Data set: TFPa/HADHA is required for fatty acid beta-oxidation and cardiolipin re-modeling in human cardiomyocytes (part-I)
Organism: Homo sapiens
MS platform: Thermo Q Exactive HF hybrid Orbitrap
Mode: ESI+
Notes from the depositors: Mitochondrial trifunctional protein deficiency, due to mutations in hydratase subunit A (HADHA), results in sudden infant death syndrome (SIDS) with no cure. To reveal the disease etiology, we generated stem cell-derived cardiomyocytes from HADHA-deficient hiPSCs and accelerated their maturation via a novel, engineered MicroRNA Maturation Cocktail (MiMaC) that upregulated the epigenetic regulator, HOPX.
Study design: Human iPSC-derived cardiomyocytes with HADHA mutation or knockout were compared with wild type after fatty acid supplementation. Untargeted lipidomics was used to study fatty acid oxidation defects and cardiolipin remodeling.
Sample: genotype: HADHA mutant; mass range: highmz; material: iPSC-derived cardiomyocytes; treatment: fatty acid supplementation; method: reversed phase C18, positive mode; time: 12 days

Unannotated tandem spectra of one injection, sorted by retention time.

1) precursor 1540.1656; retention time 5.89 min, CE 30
838.6329 | 24.5
629.5496 | 5.3
184.0733 | 100.0
124.9998 | 4.6
86.0964 | 8.0

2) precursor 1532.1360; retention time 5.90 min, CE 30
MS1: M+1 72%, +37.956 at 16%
1527.9293 | 6.0
780.5726 | 6.8
639.5709 | 100.0
611.5458 | 8.0
393.2956 | 8.6
392.2931 | 30.2
390.3091 | 5.6
389.3019 | 17.6
387.2867 | 8.5
362.2759 | 10.0
361.2727 | 50.7
304.1893 | 10.0
300.0953 | 5.3
184.0735 | 74.1
180.7901 | 5.9
133.1008 | 5.7
131.0858 | 6.5
123.4748 | 4.5
119.0851 | 6.0
111.1166 | 8.9
109.1008 | 8.6
107.0851 | 6.1
105.0702 | 5.8
97.1009 | 24.1
95.0851 | 19.8
93.0696 | 9.3
91.0542 | 8.1
83.0855 | 21.2
81.0700 | 22.0
79.0544 | 9.6

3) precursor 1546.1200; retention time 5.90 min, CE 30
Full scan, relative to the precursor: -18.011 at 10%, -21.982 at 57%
794.5679 | 5.1
653.5502 | 100.0
611.5399 | 3.5
392.2921 | 12.0
361.2732 | 25.1
304.1983 | 4.2
294.3157 | 4.0
203.1790 | 4.4
184.0735 | 8.3
133.1010 | 4.8
131.0850 | 4.0
121.1008 | 4.1
119.0852 | 4.9
109.1011 | 5.6
107.0856 | 3.0
105.0696 | 7.6
97.1009 | 3.6
95.0854 | 9.7
93.0700 | 6.8
91.0543 | 9.1
85.1011 | 3.6
83.0852 | 4.0
81.0698 | 10.5
79.0541 | 7.1
72.6133 | 3.7
71.0855 | 4.1

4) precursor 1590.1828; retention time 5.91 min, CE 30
839.6344 | 15.3
838.6316 | 14.7
185.0767 | 5.8
184.0733 | 100.0
124.9998 | 3.9
86.0964 | 7.5

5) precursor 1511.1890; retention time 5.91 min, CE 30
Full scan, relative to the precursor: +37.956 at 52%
759.6357 | 8.3
304.2086 | 3.0
184.0733 | 100.0
124.9998 | 4.0
86.0963 | 5.6

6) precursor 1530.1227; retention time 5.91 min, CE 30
778.5692 | 16.0
752.5544 | 8.8
637.5574 | 22.5
611.5404 | 16.9
418.3082 | 7.1
415.3208 | 46.3
392.2921 | 66.8
390.2764 | 13.0
389.3045 | 26.8
387.2888 | 51.5
364.2599 | 24.3
361.2732 | 100.0
307.2993 | 10.4
304.2287 | 5.5
294.3159 | 19.9
269.2257 | 6.3
203.1796 | 12.1
184.0731 | 37.0
147.1164 | 4.0
145.1012 | 7.9
135.1168 | 10.5
133.1014 | 10.8
131.0854 | 12.9
121.1012 | 14.9
119.0858 | 16.2
117.0696 | 9.1
109.1012 | 11.8
107.0854 | 17.5
105.0699 | 13.5
97.0649 | 7.7
95.0856 | 28.0
93.0699 | 25.5
91.0544 | 24.9
83.0856 | 7.8
81.0698 | 29.6
79.0542 | 19.6

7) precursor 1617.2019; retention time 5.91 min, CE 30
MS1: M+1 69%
865.6516 | 5.0
864.6509 | 4.8
839.6354 | 8.4
838.6315 | 6.6
304.2216 | 3.5
185.0771 | 6.1
184.0733 | 100.0
124.9998 | 3.4
86.0964 | 7.7

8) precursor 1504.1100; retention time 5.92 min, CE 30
752.5577 | 10.1
611.5391 | 15.1
484.2830 | 3.8
392.2922 | 52.5
361.2734 | 100.0
307.2984 | 7.8
294.3156 | 14.1
269.2255 | 4.9
203.1793 | 10.1
157.1007 | 3.2
147.1167 | 4.1
145.1013 | 3.3
135.1168 | 4.3
133.1013 | 6.4
131.0857 | 4.5
129.0542 | 5.6
121.1010 | 8.5
119.0856 | 10.8
117.0697 | 3.8
109.1009 | 4.9
107.0858 | 7.3
105.0699 | 9.1
97.0647 | 4.7
95.0855 | 12.3
93.0699 | 11.6
91.0542 | 12.1
83.0856 | 3.8
81.0698 | 11.7
79.0543 | 8.9

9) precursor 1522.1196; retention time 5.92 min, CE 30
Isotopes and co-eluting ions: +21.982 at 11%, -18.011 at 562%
770.5684 | 4.6
762.5951 | 3.1
752.5523 | 3.3
629.5494 | 100.0
611.5387 | 4.3
392.2923 | 17.2
361.2735 | 28.6
304.2003 | 4.1
294.3152 | 4.8
185.0764 | 4.6
184.0733 | 70.6
135.1166 | 3.3
133.1008 | 3.3
124.9996 | 3.7
121.1008 | 5.3
119.0855 | 5.3
109.1013 | 6.3
107.0857 | 7.2
105.0698 | 3.8
95.0856 | 12.6
93.0700 | 9.9
91.0541 | 6.1
86.0964 | 7.5
85.1010 | 3.5
83.0857 | 5.8
81.0698 | 10.2
79.0544 | 7.7
71.0857 | 5.1

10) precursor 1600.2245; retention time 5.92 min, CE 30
839.6346 | 4.0
838.6300 | 4.0
763.6040 | 3.1
762.5999 | 4.4
185.0768 | 5.7
184.0733 | 100.0
124.9998 | 5.8
86.0964 | 10.7

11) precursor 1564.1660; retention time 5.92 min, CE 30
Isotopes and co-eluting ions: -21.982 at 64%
812.6172 | 26.2
184.0733 | 100.0
124.9998 | 4.9
86.0964 | 8.5

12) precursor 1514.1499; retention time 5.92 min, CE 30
762.5999 | 23.4
184.0732 | 100.0
124.9999 | 3.9
86.0964 | 8.1
